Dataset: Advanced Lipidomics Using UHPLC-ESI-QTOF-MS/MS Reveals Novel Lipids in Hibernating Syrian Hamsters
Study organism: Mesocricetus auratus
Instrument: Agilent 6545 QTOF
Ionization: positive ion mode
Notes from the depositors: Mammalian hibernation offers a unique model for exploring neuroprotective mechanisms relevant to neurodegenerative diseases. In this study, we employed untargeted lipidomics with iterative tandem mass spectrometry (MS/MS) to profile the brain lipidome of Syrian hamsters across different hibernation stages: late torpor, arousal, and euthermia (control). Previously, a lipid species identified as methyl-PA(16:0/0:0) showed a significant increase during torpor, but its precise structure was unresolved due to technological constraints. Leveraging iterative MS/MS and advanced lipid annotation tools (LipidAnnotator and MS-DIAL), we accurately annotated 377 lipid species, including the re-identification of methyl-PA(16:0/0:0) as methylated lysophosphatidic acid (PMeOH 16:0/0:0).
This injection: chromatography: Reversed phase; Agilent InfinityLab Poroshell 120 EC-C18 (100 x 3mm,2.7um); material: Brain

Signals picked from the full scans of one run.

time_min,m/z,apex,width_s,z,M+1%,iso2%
4.94,738.508,4.2e2,3,-,-,-
4.95,787.558,9.5e2,8,1,53,-
4.95,758.562,4.9e2,6,-,-,-
4.95,327.201,4.3e2,6,-,-,-
4.95,819.592,1.6e3,11,-,-,-
4.95,529.422,4.9e2,3,-,-,-
4.96,880.564,5.4e2,6,-,-,-
4.96,435.265,4.9e2,5,-,-,-
4.96,104.992,4.5e2,19,-,-,-
4.98,1108.028,8.3e2,5,-,-,-
4.98,796.513,5.7e2,4,-,-,-
4.98,1086.047,9.3e2,4,2,113,-
4.98,1130.012,5.9e2,3,2,81,-
4.99,1097.037,7.3e2,5,2,91,-
4.99,396.395,6.4e2,4,-,-,-
4.99,339.345,1.2e3,4,-,-,-
4.99,1119.020,6.3e2,5,2,140,-
4.99,178.123,4.4e2,14,-,-,-
5.00,1108.530,8.2e2,4,-,-,-
5.01,717.510,5.7e2,6,-,-,-
5.02,722.514,6.8e2,5,-,-,-
5.03,508.457,1.1e3,6,1,39,-
5.03,840.569,7.0e2,15,-,-,-
5.04,1087.024,2.0e3,5,2,93,-
5.04,657.235,2.0e3,5,1,32,-
5.04,618.507,1.4e3,6,-,-,-
5.04,1076.032,1.3e3,5,2,114,-
5.04,1109.008,1.1e3,4,2,109,-
5.04,824.577,9.7e2,6,1,55,-
5.04,860.649,5.5e2,7,-,-,-
5.04,294.206,5.3e2,6,-,-,-
5.04,1494.829,4.3e2,3,-,-,-
5.06,619.514,1.1e3,10,-,-,-
5.06,602.512,9.7e2,7,1,36,-
5.06,1119.997,8.1e2,4,2,143,-
5.06,1131.487,4.9e2,3,-,-,-
5.07,1098.015,1.4e3,5,2,114,-
5.08,399.323,4.7e2,4,-,-,-
5.08,298.346,4.5e2,15,-,-,-
5.09,760.549,9.6e2,8,-,-,-
